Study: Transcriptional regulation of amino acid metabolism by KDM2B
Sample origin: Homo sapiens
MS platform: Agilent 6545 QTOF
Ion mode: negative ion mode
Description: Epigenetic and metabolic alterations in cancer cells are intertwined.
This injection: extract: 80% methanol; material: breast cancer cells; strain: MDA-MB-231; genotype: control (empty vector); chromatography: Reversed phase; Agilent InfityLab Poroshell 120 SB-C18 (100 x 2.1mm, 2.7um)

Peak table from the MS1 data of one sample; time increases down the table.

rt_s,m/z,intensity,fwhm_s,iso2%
771,555.029,5.1e4,54,-
772,401.005,1.8e5,83,-
772,403.002,1.4e5,105,-
772,429.036,1.3e5,102,-
772,427.020,9.8e4,93,-
772,365.004,9.7e4,78,-
772,499.004,8.6e4,64,-
772,525.019,7.7e4,51,-
772,533.007,7.6e4,23,-
772,517.012,6.1e4,6,-
772,456.018,4.6e4,99,-
772,470.032,4.4e4,90,-
772,498.171,4.2e4,5,-
772,399.202,4.2e4,4,-
773,408.992,2.2e5,107,-
773,433.011,1.9e5,149,-
773,447.027,1.6e5,134,-
773,417.017,1.6e5,120,-
773,356.998,1.5e5,62,-
773,479.033,1.3e5,111,-
773,300.134,1.2e5,5,-
773,388.106,9.0e4,5,-
773,372.134,7.6e4,5,-
773,340.153,5.2e4,5,-
773,264.158,4.7e4,4,-
773,302.131,4.7e4,3,-
773,507.343,4.1e4,3,-
773,423.007,3.4e5,117,-
773,485.360,2.3e5,4,-
773,465.018,2.0e5,139,-
773,513.018,1.4e5,132,-
773,370.995,1.4e5,71,-
773,265.032,1.3e5,59,-
773,431.032,1.2e5,49,-
773,381.017,9.9e4,48,-
773,493.013,9.5e4,31,-
773,348.201,9.4e4,6,-
773,395.015,8.6e4,101,-
773,318.068,8.5e4,77,-
773,288.182,8.1e4,5,-
773,292.049,6.7e4,409,-
773,257.176,6.1e4,8,-
773,229.009,5.9e4,7,-
773,293.003,5.1e4,24,-
773,573.019,4.9e4,48,-
773,587.036,4.4e4,45,-
773,402.044,4.3e4,106,-
773,569.045,4.0e4,12,-
774,455.015,3.2e5,105,-
774,369.035,1.5e5,22,-
774,399.026,1.1e5,39,-
774,509.024,8.0e4,13,-
774,349.010,7.3e4,56,-
774,573.057,4.9e4,5,-
774,225.149,4.6e4,5,-
774,438.026,4.3e4,57,-
775,451.039,2.2e5,122,-
775,497.024,1.8e5,120,-
775,527.034,1.1e5,74,-
775,197.807,9.1e4,10,-
775,326.989,7.3e4,16,-
775,206.016,6.6e4,3,-
775,268.985,4.6e4,10,-
775,413.005,1.1e5,134,-
776,385.011,1.5e5,150,-
776,481.013,1.4e5,101,-
776,361.010,1.4e5,40,-
776,339.007,1.1e5,11,-
776,443.015,1.0e5,162,-
776,502.039,3.7e4,30,-
777,347.197,1.1e5,4,-
777,871.496,2.2e5,5,44
777,251.054,8.3e4,10,-
777,459.027,7.8e4,7,-
777,302.987,7.6e4,9,-
777,517.031,7.3e4,12,-
778,230.054,1.0e5,76,-
778,563.016,8.0e4,76,-
778,187.042,4.9e4,28,-
778,120.044,4.8e4,4,-
778,437.023,3.1e5,130,-
778,193.099,1.5e5,7,-
779,397.011,1.1e5,46,-
779,283.191,4.7e4,16,-
779,309.171,5.3e4,5,-
780,287.186,4.2e4,7,-
781,96.968,3.2e5,14,-
781,357.174,4.7e4,7,-
781,315.007,8.4e4,29,-
781,252.989,6.5e4,6,-
781,164.926,6.2e4,10,-
781,161.044,5.7e4,17,-
782,301.165,1.3e5,5,-
782,338.988,1.2e5,16,-
782,250.994,1.0e5,3,-
782,461.044,9.6e4,70,-
782,299.186,8.4e4,12,-
782,259.192,4.8e4,5,-
782,605.025,4.6e4,47,-
782,593.046,4.0e4,8,-
783,457.031,7.8e4,71,-
783,601.013,3.8e4,39,-
783,273.171,2.0e5,5,-
784,304.213,6.9e4,6,-
785,317.003,1.0e5,104,-
785,533.006,9.5e4,8,-
785,367.001,8.8e4,8,-
786,318.145,1.9e5,4,-
786,363.008,1.0e5,159,-
786,298.993,9.7e4,8,-
786,223.133,7.7e4,5,-
786,293.003,3.9e4,5,-
786,421.011,1.3e5,170,-
786,411.008,1.1e5,121,-
786,344.997,9.4e4,68,-
786,493.049,8.1e4,24,-
786,549.000,5.3e4,6,-
786,524.244,4.6e4,4,-
787,431.228,2.7e5,4,-
787,313.148,6.2e4,8,-
787,229.144,4.4e4,13,-
787,434.015,3.7e4,13,-
787,368.998,1.1e5,74,-
787,377.004,1.0e5,7,-
789,245.002,8.5e4,4,-
789,224.994,4.1e4,8,-
790,425.006,8.6e4,18,-
790,269.003,4.9e4,15,-
790,267.010,3.7e4,9,-
790,487.020,3.1e5,104,-
790,440.998,2.2e5,105,-
790,483.008,1.9e5,121,-
790,435.007,1.6e5,134,-
790,337.009,1.3e5,43,-
790,533.042,1.1e5,11,-
790,350.988,9.5e4,5,-
790,288.034,7.8e4,339,-
790,472.223,7.2e4,4,-
790,164.835,7.0e4,5,-
790,160.975,6.1e4,18,-
790,593.024,4.8e4,8,-
790,228.990,4.6e4,66,-
790,587.036,4.6e4,20,-
791,469.029,2.8e5,119,-
791,437.240,2.3e5,5,-
791,477.018,1.0e5,109,-
791,488.238,7.8e4,5,-
791,501.188,6.5e4,7,-
791,1170.751,5.2e4,4,-
791,1160.727,4.6e4,3,-
791,506.015,4.2e4,21,-
791,464.277,3.9e4,5,-
791,115.919,3.8e4,213,-
793,376.985,1.2e5,21,-
793,255.160,8.1e4,5,-
793,322.993,1.6e5,10,-
793,399.007,1.2e5,75,-
793,541.051,7.0e4,5,-
793,432.232,6.8e4,5,-
795,517.031,7.5e4,13,-
795,96.959,3.1e5,9,-
795,283.101,2.2e5,5,-
795,501.037,1.8e5,107,-
795,515.015,1.5e5,132,-
795,545.026,1.1e5,88,-
795,485.025,1.0e5,65,-
795,285.170,1.0e5,4,-
795,457.031,8.7e4,29,-
795,463.003,7.6e4,8,-
795,495.009,7.4e4,7,-
795,493.049,7.3e4,6,-
795,162.981,6.0e4,43,-
795,623.056,4.4e4,37,-
796,449.024,1.6e5,99,-
796,323.014,1.4e5,6,-
796,271.191,7.5e4,6,-
796,587.017,4.3e4,14,-
797,325.009,9.3e4,12,-
797,268.985,6.8e4,9,-
797,348.060,4.0e4,113,-
797,461.043,8.3e4,7,-
797,581.005,6.9e4,47,-
798,333.077,3.0e5,4,-
798,264.990,1.7e5,6,-
798,393.063,1.6e5,4,-
799,481.013,1.1e5,12,-
799,429.017,9.3e4,4,-
799,117.018,2.1e5,797,-
799,396.992,8.7e4,6,-
799,293.045,4.4e4,5,-
800,331.000,8.3e4,3,-
801,348.087,1.8e5,5,-
801,301.166,1.4e5,6,-
801,161.044,5.0e4,7,-
801,394.093,4.9e4,5,-
802,187.133,2.0e5,4,-
803,473.004,2.5e5,117,-
803,287.186,4.2e4,11,-
803,266.115,1.9e5,5,-
803,243.160,1.8e5,7,-
803,463.002,1.0e5,72,-
803,575.016,6.8e4,29,-
803,283.001,6.2e4,9,-
803,329.176,4.7e4,4,-
804,471.008,1.2e5,127,-
804,395.013,9.0e4,21,-
804,527.014,8.7e4,8,-
804,609.039,7.2e4,78,-
804,488.023,4.7e4,91,-
805,531.010,1.0e5,78,-
805,429.017,1.0e5,9,-
805,573.019,5.3e4,32,-
805,227.128,4.6e4,5,-
805,293.045,4.5e4,19,-
805,332.998,8.0e4,24,-
805,525.018,7.0e4,8,-
806,495.028,8.7e4,6,-
807,96.959,3.1e5,4,-
807,467.014,1.7e5,128,-
807,485.005,1.2e5,7,-
807,445.012,1.1e5,133,-
807,367.001,8.3e4,80,-
807,374.989,1.6e5,5,-
807,322.993,1.3e5,12,-
807,577.031,9.3e4,51,-
807,509.024,9.1e4,72,-
807,559.040,8.4e4,64,-
807,303.056,7.7e4,20,-
807,591.047,5.9e4,76,-
807,615.048,4.1e4,5,-
808,575.015,6.4e4,9,-
808,520.030,4.3e4,19,-
808,338.989,1.0e5,21,-
808,645.018,4.7e4,59,-
808,603.048,4.2e4,53,-
809,287.150,3.9e4,4,-
810,355.020,1.8e5,24,-
810,511.040,1.2e5,81,78
810,325.148,1.4e5,10,-
810,565.012,1.1e5,9,-
810,527.034,8.4e4,6,-
810,310.994,4.2e4,6,-
811,239.128,2.9e5,4,-
811,213.149,6.8e4,5,-
811,286.996,4.9e4,8,-
812,461.043,7.9e4,4,-
812,96.968,3.0e5,12,-
812,273.171,4.8e4,4,-
813,396.992,9.3e4,12,-
813,331.000,8.3e4,7,-
813,392.998,8.1e4,6,-
813,380.998,7.9e4,5,-
813,599.036,4.5e4,44,-
813,269.002,3.7e4,11,-
813,334.994,9.9e4,47,-
814,324.990,7.4e4,16,-
814,525.018,6.0e4,4,-
815,243.160,1.2e5,5,-
815,383.014,1.0e5,13,-
815,303.056,7.5e4,6,-
816,453.017,1.0e5,8,-
816,285.207,9.2e4,10,-
816,406.995,9.1e4,18,-
816,163.039,5.4e4,5,-
816,317.197,5.0e4,4,-
816,529.031,1.4e5,111,-
816,429.017,9.9e4,3,-
816,581.026,5.8e4,8,-
816,161.044,4.9e4,7,-
817,485.193,1.6e5,5,-
817,415.002,1.2e5,69,-
817,377.004,8.1e4,4,-
817,313.148,7.3e4,11,-
819,481.030,1.3e5,70,-
819,277.181,5.6e4,7,-
819,215.165,1.7e5,4,-
819,323.014,1.3e5,18,-
819,355.176,1.3e5,4,-
819,326.989,8.1e4,67,-
819,595.022,7.9e4,81,-
819,302.987,5.9e4,4,-
819,299.186,4.7e4,10,-
819,314.988,4.4e4,34,-
819,538.020,3.9e4,72,-
820,458.990,9.7e4,89,-
821,397.011,9.3e4,10,-
821,270.171,9.1e4,5,-
821,287.012,4.4e4,10,-
821,339.007,7.6e4,16,-
821,360.991,7.4e4,7,-
821,349.056,7.1e4,19,-
821,581.004,6.0e4,6,-
822,429.017,8.6e4,10,-
822,393.016,7.4e4,11,-
822,623.056,4.0e4,11,-
823,237.149,8.5e4,5,-
824,395.013,7.3e4,11,-
825,519.027,2.2e5,108,-
825,545.026,9.2e4,9,-
825,243.160,4.1e4,5,-
826,565.050,1.1e5,5,-
826,428.998,9.4e4,14,-
826,525.017,8.5e4,10,-
826,394.995,8.3e4,7,-
826,361.010,8.1e4,8,-
828,425.005,9.2e4,71,-
828,573.038,4.6e4,6,-
828,380.998,9.2e4,15,-
828,362.988,5.7e4,5,-
828,267.160,4.9e4,6,-
829,641.045,5.0e4,72,-
829,490.995,1.2e5,110,-
829,355.020,1.1e5,10,-
829,495.008,8.3e4,51,-
829,161.044,6.7e4,8,-
830,505.010,2.4e5,112,-
830,452.998,1.2e5,79,-
830,475.021,1.1e5,126,-
830,539.035,7.5e4,100,-
830,427.020,7.4e4,13,-
830,194.030,6.2e4,76,-
830,329.234,4.6e4,6,-
830,474.008,3.8e4,74,-
831,537.018,2.0e5,84,-
831,316.985,8.3e4,3,-
831,283.191,1.3e5,9,-
831,461.004,9.6e4,71,-
831,407.014,7.1e4,5,-
831,349.011,5.3e4,5,-
831,286.996,4.0e4,11,-
832,392.998,9.8e4,16,-
832,331.046,9.0e4,212,-
832,396.992,8.6e4,10,-
832,245.066,5.8e4,8,-
832,607.061,5.1e4,15,-
833,350.052,9.2e4,215,-
833,511.040,9.1e4,7,-
833,613.010,5.8e4,48,-
834,579.029,1.3e5,103,-
834,431.013,8.5e4,38,-
834,545.042,8.1e4,7,-
834,525.055,7.0e4,12,-
834,571.041,6.8e4,47,-
834,162.042,4.5e4,12,-
834,639.030,4.4e4,44,-
834,313.149,2.3e5,5,-
834,244.985,7.6e4,15,-
835,488.999,9.4e4,112,-
835,518.179,9.3e4,6,-
835,383.014,7.6e4,13,-
835,301.121,4.2e4,4,-
836,547.020,1.5e5,112,-
836,360.991,1.0e5,25,-
836,627.026,6.1e4,64,-
836,607.023,5.3e4,8,-
836,591.046,4.7e4,5,-
836,565.012,1.4e5,5,-
836,330.048,5.2e4,243,-
836,243.160,3.8e4,10,-
837,339.007,6.4e4,63,-
837,162.981,5.3e4,6,-
837,301.202,4.6e4,15,-
838,327.164,1.8e5,9,-
838,439.002,1.2e5,143,-
838,531.028,1.1e5,81,-
838,187.133,9.2e4,5,-
838,394.995,7.8e4,13,-
839,499.021,1.3e5,115,-
839,337.009,6.9e4,6,-
839,278.052,4.0e4,18,-
839,336.146,6.8e4,4,-
839,599.016,4.6e4,6,-
840,523.001,1.6e5,99,-
840,287.223,1.5e5,12,-
840,162.019,1.2e5,5,-
840,427.002,7.9e4,22,-
841,257.176,8.0e4,5,-
841,406.995,7.6e4,35,-
841,607.022,4.3e4,3,-
841,287.039,4.9e4,7,-
842,479.014,8.7e4,56,-
842,639.067,3.9e4,7,-
842,146.011,3.8e4,90,-
842,299.187,8.7e4,8,-
842,659.034,4.9e4,64,-
843,332.042,1.0e5,397,-
843,269.176,6.1e4,4,-
843,595.042,5.8e4,3,-
843,551.032,1.7e5,90,-
843,533.041,1.6e5,75,-
843,485.005,1.3e5,83,-
843,561.036,1.3e5,104,-
843,543.047,1.1e5,102,-
843,511.021,1.1e5,53,-
843,527.014,1.1e5,83,-
843,611.034,9.7e4,76,-
843,374.988,8.7e4,6,-
843,380.997,6.7e4,10,-
843,407.014,5.7e4,5,-
843,685.053,4.4e4,2,-
